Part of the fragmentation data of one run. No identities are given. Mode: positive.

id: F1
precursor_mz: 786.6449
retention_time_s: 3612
#;Ion m/z;Abundance %
1;183.9934;100
2;502.2682;4
3;503.1623;14
4;505.2113;10
5;662.8521;9
6;663.8729;3
7;700.4637;4
8;726.7108;9
9;727.5322;11
10;743.8817;3
11;768.6707;4
12;770.0962;9
END

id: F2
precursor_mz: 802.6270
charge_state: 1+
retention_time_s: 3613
#;Ion m/z;Abundance %
1;184.0753;100
2;184.9433;11
3;374.0750;3
4;442.9156;6
5;508.4224;4
6;759.6268;12
7;784.8108;14
END

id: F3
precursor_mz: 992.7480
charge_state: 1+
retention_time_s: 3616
#;Ion m/z;Abundance %
1;329.1886;13
2;388.1929;22
3;389.1517;34
4;390.0433;28
5;401.1094;14
6;426.0298;35
7;428.0524;20
8;591.7118;13
9;668.7357;18
10;712.7125;12
11;809.6713;15
12;810.5527;30
13;834.3020;12
14;865.9021;24
15;918.6533;14
16;933.5820;100
17;934.8230;28
18;935.9697;17
19;948.6260;19
20;951.2571;12
21;974.9812;28
22;975.7863;39
END

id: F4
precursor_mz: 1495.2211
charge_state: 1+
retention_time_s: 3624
#;Ion m/z;Abundance %
1;720.6646;4
2;721.6327;4
3;746.6262;12
4;747.7122;17
5;748.6844;100
6;749.6620;19
7;750.6343;4
8;762.6865;17
9;763.6586;3
10;774.6785;5
11;775.7279;7
12;931.7560;9
13;1437.3455;4
END

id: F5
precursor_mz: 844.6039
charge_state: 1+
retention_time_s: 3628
#;Ion m/z;Abundance %
1;183.9845;6
2;264.2682;11
3;452.3003;11
4;464.3337;7
5;466.2354;9
6;504.1815;6
7;520.4924;11
8;531.2899;15
9;551.2043;9
10;563.9753;6
11;659.8190;6
12;682.6542;15
13;721.7122;17
14;785.6716;100
15;786.4948;8
16;788.6415;9
17;800.8979;9
18;801.6465;15
19;809.8986;8
20;814.6460;9
21;817.3561;19
22;826.8517;20
END

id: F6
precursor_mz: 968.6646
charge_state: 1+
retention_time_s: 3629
#;Ion m/z;Abundance %
1;262.2000;29
2;280.3112;13
3;478.2825;14
4;591.6666;30
5;614.8563;13
6;626.8470;100
7;628.7839;25
8;644.5848;42
9;676.3628;16
10;686.4844;14
11;776.0270;32
12;806.7880;20
13;869.8698;32
14;898.1991;19
15;909.5013;38
16;922.5187;21
17;924.0782;24
18;933.0667;13
19;938.8109;25
20;940.4905;19
21;949.9110;27
22;950.7563;26
END

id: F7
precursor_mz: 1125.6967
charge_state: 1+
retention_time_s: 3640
#;Ion m/z;Abundance %
1;899.4575;22
2;955.6228;77
3;1011.5635;100
4;1012.2930;7
5;1013.7284;4
6;1031.8856;3
7;1067.8157;33
8;1107.6823;4
END

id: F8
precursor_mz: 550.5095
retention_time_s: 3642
#;Ion m/z;Abundance %
1;495.4458;100
2;535.3066;4
3;539.2597;3
END

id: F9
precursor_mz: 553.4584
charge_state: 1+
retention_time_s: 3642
#;Ion m/z;Abundance %
1;190.1441;1
2;213.0248;1
3;283.3284;2
4;406.3436;2
5;494.3273;2
6;496.5843;7
7;497.4355;26
8;535.6824;2
9;538.2611;3
10;543.2858;2
11;551.1664;1
12;553.4644;100
END

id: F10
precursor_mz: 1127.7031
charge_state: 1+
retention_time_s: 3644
#;Ion m/z;Abundance %
1;513.0399;4
2;566.3085;6
3;611.4238;5
4;774.8038;4
5;836.7670;5
6;844.4412;4
7;845.7106;6
8;869.9841;4
9;900.7452;9
10;901.4755;7
11;955.6104;9
12;956.6472;17
13;957.5627;100
14;958.3417;4
15;987.8378;4
16;996.2468;4
17;1012.6471;47
18;1013.5990;99
19;1067.6056;17
20;1069.8350;26
21;1086.5184;9
22;1110.0813;16
END

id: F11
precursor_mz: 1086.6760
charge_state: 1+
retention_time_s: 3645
#;Ion m/z;Abundance %
1;388.1763;9
2;389.9406;8
3;408.9609;9
4;427.1306;10
5;465.2858;8
6;498.4293;48
7;510.2801;10
8;670.1484;12
9;770.8708;7
10;772.3296;9
11;796.6582;10
12;848.7705;8
13;851.9948;9
14;871.8781;17
15;912.4062;8
16;970.5721;8
17;1004.4833;8
18;1026.6576;15
19;1027.6406;17
20;1059.6030;8
21;1068.7679;17
22;1069.7061;100
END

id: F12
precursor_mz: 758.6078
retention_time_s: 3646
#;Ion m/z;Abundance %
1;184.0534;100
2;414.7297;3
3;445.4712;4
4;504.5819;5
5;506.4329;13
6;518.3658;4
7;541.2766;4
8;589.7449;16
9;615.0165;8
10;617.7157;6
11;634.6003;14
12;635.5692;9
13;636.3591;5
14;661.7035;4
15;666.8840;3
16;699.7758;10
17;740.6842;19
18;742.4285;3
19;744.7653;3
END

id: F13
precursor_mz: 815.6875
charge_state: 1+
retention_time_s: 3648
#;Ion m/z;Abundance %
1;183.9966;100
2;185.0025;22
3;186.0143;6
4;717.5610;3
5;756.6093;4
6;797.7557;21
END

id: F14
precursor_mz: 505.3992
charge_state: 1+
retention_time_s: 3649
#;Ion m/z;Abundance %
1;223.1768;36
2;417.4803;11
3;446.4808;100
4;447.3972;37
5;488.3993;30
6;495.9644;64
7;499.0688;56
END

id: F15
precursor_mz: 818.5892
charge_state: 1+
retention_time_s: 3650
#;Ion m/z;Abundance %
1;183.9915;25
2;434.2998;5
3;492.3889;7
4;633.7107;16
5;677.4557;5
6;695.5349;3
7;720.4850;5
8;759.5754;100
9;775.5061;5
10;800.1729;3
11;800.8112;6
END

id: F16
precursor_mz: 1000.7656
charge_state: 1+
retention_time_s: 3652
#;Ion m/z;Abundance %
1;96.8766;4
2;98.8926;3
3;101.9773;4
4;147.0840;4
5;169.0513;4
6;184.0735;10
7;209.9277;5
8;238.1326;3
9;264.2690;10
10;294.2220;5
11;330.9647;4
12;388.0370;5
13;390.0367;11
14;392.1980;100
15;531.3105;4
16;722.0530;4
17;800.9272;4
18;841.1985;3
19;909.1988;5
20;935.2261;4
END

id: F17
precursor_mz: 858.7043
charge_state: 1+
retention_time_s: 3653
#;Ion m/z;Abundance %
1;184.0354;100
2;334.3864;13
3;461.2417;8
4;548.5492;12
5;561.1793;4
6;565.7079;32
7;574.6315;9
8;577.6389;26
9;589.5557;11
10;646.5193;17
11;662.4677;17
12;740.6465;23
13;760.4213;21
14;771.8971;27
15;774.4158;11
16;799.7656;76
17;800.8894;24
18;801.7939;33
19;827.1595;23
20;831.6862;12
21;840.8492;35
22;849.7509;24
END

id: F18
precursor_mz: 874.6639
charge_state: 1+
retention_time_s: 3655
#;Ion m/z;Abundance %
1;184.0539;59
2;308.8435;17
3;314.1772;18
4;464.4995;21
5;465.4264;34
6;492.4633;100
7;493.4456;29
8;590.3457;11
9;591.6544;31
10;629.3026;11
11;691.5469;25
12;733.7448;22
13;739.2325;23
14;750.8549;22
15;787.5099;28
16;790.6313;24
17;799.0453;28
18;814.6666;63
19;815.6394;76
20;831.9082;37
21;833.0215;15
22;856.3303;27
END

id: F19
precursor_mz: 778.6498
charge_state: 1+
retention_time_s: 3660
#;Ion m/z;Abundance %
1;120.9662;4
2;164.0084;4
3;184.0733;100
4;185.0769;44
5;186.0776;44
6;187.0812;10
7;654.6076;3
END

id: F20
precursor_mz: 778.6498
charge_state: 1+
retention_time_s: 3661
#;Ion m/z;Abundance %
1;183.9720;31
2;184.9728;22
3;185.9914;17
4;392.3856;6
5;464.6588;3
6;487.4988;4
7;492.4846;5
8;495.3659;3
9;512.6136;4
10;551.6200;11
11;566.5739;5
12;632.7639;6
13;637.7202;7
14;653.2990;11
15;653.9535;8
16;654.7068;58
17;655.4803;14
18;658.3384;5
19;735.6570;100
20;749.8003;3
21;750.8811;3
22;760.6025;7
END

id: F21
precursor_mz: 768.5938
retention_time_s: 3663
#;Ion m/z;Abundance %
1;472.4427;6
2;709.6138;100
3;710.4456;6
4;734.3346;6
5;746.0120;3
6;755.4640;9
END

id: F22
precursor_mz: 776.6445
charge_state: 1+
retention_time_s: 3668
#;Ion m/z;Abundance %
1;184.0033;100
2;185.0056;30
3;185.9991;12
END

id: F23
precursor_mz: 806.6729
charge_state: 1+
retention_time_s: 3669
#;Ion m/z;Abundance %
1;264.3157;22
2;278.2923;13
3;387.3281;5
4;420.3080;12
5;446.3369;4
6;614.6823;5
7;626.6765;100
8;628.7675;18
9;644.7827;24
10;747.5491;3
11;788.8157;4
END

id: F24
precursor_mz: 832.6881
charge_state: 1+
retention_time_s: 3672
#;Ion m/z;Abundance %
1;184.0526;67
2;312.1365;5
3;355.2219;12
4;359.2977;14
5;387.3501;14
6;446.4235;100
7;472.5399;19
8;474.4721;63
9;493.7644;5
10;517.9982;7
11;536.8182;6
12;562.6431;7
13;709.8103;12
14;734.6379;8
15;745.4698;8
16;773.5275;17
17;774.4917;7
18;789.7723;15
19;803.1597;7
20;814.7618;16
21;815.4965;8
22;823.1824;7
END

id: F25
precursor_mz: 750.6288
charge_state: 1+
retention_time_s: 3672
#;Ion m/z;Abundance %
1;183.9976;100
2;184.9904;35
3;186.0074;21
4;484.3476;4
5;512.4432;5
6;626.8181;7
7;627.6222;14
8;653.6077;44
9;708.8169;4
END

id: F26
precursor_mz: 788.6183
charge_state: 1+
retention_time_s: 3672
#;Ion m/z;Abundance %
1;184.0458;100
2;350.3078;13
3;463.2311;20
4;503.1807;21
5;505.1236;22
6;532.3674;24
7;664.4341;13
END

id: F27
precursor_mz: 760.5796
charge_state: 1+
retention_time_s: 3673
#;Ion m/z;Abundance %
1;166.1605;3
2;184.0451;100
3;394.9259;3
4;417.3709;3
5;429.1033;4
6;492.3127;3
7;614.5610;4
8;636.6814;6
9;638.7247;4
10;742.5101;5
END

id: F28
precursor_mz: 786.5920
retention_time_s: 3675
#;Ion m/z;Abundance %
1;184.0344;100
2;307.2987;3
3;367.0599;4
4;461.3684;4
5;479.1176;6
6;503.1895;18
7;603.6390;6
8;663.7269;9
9;727.3792;49
10;740.8352;3
11;768.8329;8
END

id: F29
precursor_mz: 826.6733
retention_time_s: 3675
#;Ion m/z;Abundance %
1;183.9760;100
2;184.9599;14
3;508.4471;3
4;619.6584;4
5;632.9119;4
6;685.6329;89
7;767.7262;17
8;809.9012;3
END

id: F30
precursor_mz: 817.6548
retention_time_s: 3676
#;Ion m/z;Abundance %
1;183.9912;100
2;185.0022;9
3;186.0584;3
4;685.1390;4
5;758.6841;4
6;799.7792;4
END

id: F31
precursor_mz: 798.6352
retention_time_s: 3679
#;Ion m/z;Abundance %
1;184.0123;28
2;592.7675;4
3;738.5962;15
4;739.6770;100
5;740.7222;4
6;754.5994;3
7;798.6315;8
END

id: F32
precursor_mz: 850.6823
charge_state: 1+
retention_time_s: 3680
#;Ion m/z;Abundance %
1;183.9958;46
2;667.6323;3
3;709.6449;100
4;791.6250;5
END

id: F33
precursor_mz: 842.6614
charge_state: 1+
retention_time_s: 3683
#;Ion m/z;Abundance %
1;184.0580;100
2;307.0939;4
3;376.4427;5
4;503.1136;9
5;505.3773;5
6;510.3449;6
7;516.4268;4
8;552.3573;6
9;556.2313;5
10;557.7289;8
11;561.3519;12
12;586.2921;5
13;610.2786;6
14;707.6439;4
15;723.4972;5
16;746.6172;6
17;781.3652;9
18;798.7849;4
19;814.2286;9
20;816.7450;5
21;824.8044;16
22;834.3345;4
END

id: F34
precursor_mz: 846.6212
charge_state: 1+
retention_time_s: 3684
#;Ion m/z;Abundance %
1;120.9660;16
2;146.9816;50
3;164.0081;27
4;184.0729;100
5;185.0768;5
6;186.0772;3
7;397.3666;7
8;492.3798;4
9;641.5857;19
10;663.5671;49
11;683.5967;12
12;705.5776;57
13;787.5602;65
14;803.5525;6
END

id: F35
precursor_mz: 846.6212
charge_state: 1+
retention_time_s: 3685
#;Ion m/z;Abundance %
1;492.4134;3
2;663.8386;4
3;705.7207;5
4;787.6079;100
5;788.5800;7
6;803.5612;6
END

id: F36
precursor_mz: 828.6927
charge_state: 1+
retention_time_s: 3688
#;Ion m/z;Abundance %
1;176.9733;4
2;184.0723;100
3;185.0898;8
4;512.3279;12
5;517.3850;5
6;532.8854;12
7;546.8353;19
8;571.6852;6
9;576.5505;4
10;659.6818;4
11;666.9697;4
12;687.7800;9
13;698.4971;5
14;705.9344;11
15;715.4899;5
16;771.1937;7
17;773.2338;4
18;785.6255;35
19;798.7101;5
20;799.3420;12
21;810.6932;18
22;811.9424;3
END

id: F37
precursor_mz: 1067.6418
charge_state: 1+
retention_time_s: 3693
#;Ion m/z;Abundance %
1;226.7489;3
2;390.0323;7
3;630.5767;5
4;787.3320;21
5;843.3906;84
6;899.4527;100
7;955.5159;91
8;1011.5746;19
END

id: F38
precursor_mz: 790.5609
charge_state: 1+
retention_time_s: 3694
#;Ion m/z;Abundance %
1;184.0390;100
2;185.2072;8
3;294.2943;5
4;332.7929;5
5;452.2105;14
6;508.5457;8
7;524.3738;11
8;533.3209;11
9;605.4697;33
10;640.5442;7
11;677.4342;17
12;692.7357;7
13;730.6409;7
14;731.4642;17
15;733.2599;18
16;734.3092;36
17;765.8484;13
18;773.2546;14
19;775.1464;10
END

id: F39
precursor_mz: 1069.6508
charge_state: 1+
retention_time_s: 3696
#;Ion m/z;Abundance %
1;956.6437;4
2;957.6083;14
3;1012.9204;19
4;1013.7000;100
5;1014.5066;3
END

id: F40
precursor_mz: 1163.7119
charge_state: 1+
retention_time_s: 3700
#;Ion m/z;Abundance %
1;497.4341;25
2;510.2585;24
3;603.3895;41
4;645.7544;23
5;772.9202;25
6;821.7577;29
7;822.7668;27
8;839.9347;36
9;923.9023;26
10;978.9268;24
11;1001.9441;30
12;1005.7853;26
13;1101.9460;35
14;1103.9819;100
15;1104.7186;61
16;1115.7931;48
17;1135.3757;29
18;1141.4976;41
19;1144.7406;32
20;1145.8848;67
21;1146.5349;88
22;1147.5178;31
END

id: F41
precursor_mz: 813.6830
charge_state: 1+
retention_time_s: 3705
#;Ion m/z;Abundance %
1;183.9976;100
2;631.7903;5
3;632.6699;4
4;633.7495;14
5;651.7625;5
6;754.5862;10
7;795.7383;28
END

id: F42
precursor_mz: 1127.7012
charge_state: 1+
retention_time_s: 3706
#;Ion m/z;Abundance %
1;357.3221;16
2;494.4563;28
3;517.5485;19
4;536.1683;22
5;549.3424;16
6;565.6544;21
7;678.4695;21
8;824.8654;18
9;825.6639;18
10;845.6260;20
11;861.8612;20
12;941.0529;19
13;944.8094;27
14;956.0215;28
15;1068.7188;30
16;1069.6007;100
17;1080.2548;18
18;1081.4719;23
19;1083.7019;35
20;1109.6654;80
21;1110.3215;41
22;1111.2545;30
END

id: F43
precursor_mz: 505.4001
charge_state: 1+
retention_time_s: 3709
#;Ion m/z;Abundance %
1;336.0168;3
2;419.3164;5
3;446.5197;7
4;462.4127;13
5;502.4880;4
6;505.4057;100
END

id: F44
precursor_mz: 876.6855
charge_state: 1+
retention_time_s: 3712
#;Ion m/z;Abundance %
1;184.0861;39
2;464.5207;21
3;491.3047;26
4;492.4608;100
5;493.5203;17
6;595.3950;15
7;612.9657;17
8;637.3760;22
9;693.7239;28
10;694.7429;63
11;753.6431;25
12;778.7119;22
13;799.7467;20
14;816.9680;33
15;817.6022;24
16;818.7289;27
17;833.0704;43
18;833.7343;19
19;850.2216;20
20;858.0992;39
21;858.8749;62
22;863.4143;14
END

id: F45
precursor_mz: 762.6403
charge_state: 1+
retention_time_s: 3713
#;Ion m/z;Abundance %
1;184.0592;40
2;185.0207;9
3;294.2464;5
4;451.0976;4
5;494.4029;4
6;521.4205;4
7;565.4019;3
8;580.6020;4
9;617.5974;22
10;618.3325;4
11;638.7899;13
12;639.7294;100
13;664.5808;7
14;665.6135;12
15;703.4299;3
16;707.5444;7
17;737.1309;4
18;744.3140;3
19;745.8582;10
END

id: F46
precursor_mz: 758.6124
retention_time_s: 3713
#;Ion m/z;Abundance %
1;184.0949;100
2;294.3683;20
3;324.3862;10
4;338.4128;11
5;339.3027;5
6;433.0959;6
7;446.1086;9
8;462.0778;6
9;476.1799;6
10;477.1974;6
11;493.4363;10
12;523.3359;11
13;548.4570;13
14;561.5966;8
15;589.7058;7
16;613.9519;11
17;634.5760;31
18;661.6674;10
19;698.5371;7
20;715.7794;7
21;740.8619;25
22;741.8451;15
END

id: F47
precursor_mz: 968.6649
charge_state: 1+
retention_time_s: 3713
#;Ion m/z;Abundance %
1;184.0729;100
2;212.1303;4
3;252.2681;32
4;259.0904;4
5;305.1531;5
6;364.1662;89
7;377.1977;4
8;379.1503;7
9;380.1620;27
10;392.1982;9
11;502.4279;4
12;513.4651;5
13;646.1458;5
14;748.4394;4
END

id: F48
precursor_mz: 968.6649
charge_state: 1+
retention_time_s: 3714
#;Ion m/z;Abundance %
1;325.3053;20
2;356.9891;23
3;364.1666;66
4;492.4262;20
5;505.3648;27
6;626.6861;22
7;666.4845;21
8;697.0155;27
9;746.4193;33
10;761.7990;30
11;822.5865;21
12;869.7852;38
13;881.4308;27
14;908.4042;67
15;910.9711;32
16;912.6805;22
17;932.1351;24
18;949.9435;100
19;950.6194;78
20;951.8121;57
21;956.2780;21
22;962.7953;28
END

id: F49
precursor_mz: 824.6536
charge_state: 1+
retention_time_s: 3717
#;Ion m/z;Abundance %
1;184.0125;100
2;683.6350;14
3;764.6362;5
4;765.6545;41
END

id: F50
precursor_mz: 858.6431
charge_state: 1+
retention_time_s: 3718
#;Ion m/z;Abundance %
1;184.0065;39
2;385.2584;17
3;474.3976;100
4;673.6326;4
5;771.6652;3
6;798.7328;6
7;799.5908;9
8;800.8687;3
9;815.5358;3
10;840.6846;20
11;841.6960;4
END

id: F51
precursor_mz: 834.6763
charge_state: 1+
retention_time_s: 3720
#;Ion m/z;Abundance %
1;446.4845;7
2;469.9955;8
3;499.0923;7
4;578.6702;15
5;592.7491;11
6;596.6011;14
7;606.9880;8
8;627.6349;6
9;651.5989;96
10;652.5641;8
11;667.3624;7
12;672.6946;4
13;686.0886;5
14;710.5101;5
15;736.5444;20
16;747.6245;94
17;775.6528;100
18;776.8960;23
19;804.7103;6
20;806.8707;11
21;817.6643;8
22;825.3585;7
END

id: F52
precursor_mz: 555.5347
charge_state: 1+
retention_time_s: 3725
#;Ion m/z;Abundance %
1;205.8690;15
2;313.1176;25
3;361.2706;39
4;401.1070;62
5;420.3455;38
6;473.5356;25
7;497.2808;37
8;500.3380;50
9;531.1711;55
10;546.1927;100
11;551.6755;99
END

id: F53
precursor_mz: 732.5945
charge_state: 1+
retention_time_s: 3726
#;Ion m/z;Abundance %
1;166.0872;11
2;184.0434;73
3;215.0258;6
4;266.1811;6
5;365.9351;6
6;372.4506;14
7;405.3740;5
8;420.4919;9
9;478.3966;10
10;490.3848;13
11;535.6366;5
12;604.7249;9
13;608.7008;18
14;609.4421;18
15;634.4398;10
16;675.4092;43
17;676.2169;100
18;702.8014;20
19;714.7705;38
20;721.0216;14
21;722.8259;7
22;728.0966;10
END

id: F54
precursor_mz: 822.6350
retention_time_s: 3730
#;Ion m/z;Abundance %
1;264.2718;8
2;265.2521;9
3;292.3624;7
4;293.3601;5
5;617.7405;3
6;639.5676;5
7;640.7329;6
8;641.7560;17
9;642.7921;59
10;644.8238;10
11;658.7526;3
12;659.7321;8
13;660.6951;21
14;724.6682;7
15;763.7069;100
END

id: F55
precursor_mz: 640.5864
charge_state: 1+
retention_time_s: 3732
#;Ion m/z;Abundance %
1;264.2574;21
2;283.2642;49
3;284.3487;14
4;285.2885;5
5;292.3147;13
6;297.1478;3
7;311.3012;30
8;312.3270;13
9;313.2837;99
10;339.3527;5
11;341.3064;8
12;354.4340;8
13;355.3713;9
14;367.3415;84
15;584.8228;5
16;604.9565;16
17;605.6511;84
18;613.6025;4
19;622.6722;100
20;623.6135;86
21;631.9621;3
22;640.5770;84
END

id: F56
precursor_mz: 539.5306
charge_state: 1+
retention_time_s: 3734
#;Ion m/z;Abundance %
1;194.1886;4
2;227.8223;3
3;255.1668;11
4;269.1750;13
5;323.2964;14
6;334.2240;11
7;430.4187;15
8;441.4944;9
9;454.0474;3
10;457.9040;13
11;483.4462;9
12;509.2521;12
13;511.2969;100
14;521.3354;18
15;522.3843;8
END

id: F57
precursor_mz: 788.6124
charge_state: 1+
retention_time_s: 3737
#;Ion m/z;Abundance %
1;184.0441;41
2;482.4214;4
3;505.2735;4
4;524.3678;4
5;690.3345;12
6;700.5388;4
7;729.6925;9
8;731.3035;6
9;732.3911;100
10;733.4689;26
11;736.6063;6
12;770.8569;6
13;771.6913;4
END

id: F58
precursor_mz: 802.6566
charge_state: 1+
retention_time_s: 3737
#;Ion m/z;Abundance %
1;184.0105;100
2;184.9879;23
3;186.0654;7
4;759.5764;4
5;784.7281;4
END

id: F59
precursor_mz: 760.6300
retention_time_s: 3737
#;Ion m/z;Abundance %
1;183.9951;100
2;281.0250;41
3;282.0309;18
4;283.0195;19
5;364.2671;15
6;365.2928;18
7;366.3460;8
8;368.3618;8
9;392.3112;21
10;393.3066;35
11;394.3812;20
12;396.4800;7
13;397.3985;7
14;421.3974;7
15;429.0777;12
16;430.1446;11
17;431.0916;24
18;503.1043;19
19;504.1456;17
20;505.1187;49
21;619.6775;7
22;742.5939;19
END

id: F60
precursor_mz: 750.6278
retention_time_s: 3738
#;Ion m/z;Abundance %
1;184.0730;100
2;185.0767;22
3;186.0773;9
END

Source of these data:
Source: Homo sapiens
MS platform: LTQ Orbitrap Velos
Treatment: mock infection
Strain: Calu-3
Material: cultured lung cells, lipid extract
Method: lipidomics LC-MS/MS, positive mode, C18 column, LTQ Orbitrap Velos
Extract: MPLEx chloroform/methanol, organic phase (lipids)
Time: 0 h
Project: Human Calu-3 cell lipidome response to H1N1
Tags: omics, lipidomics, H7N9
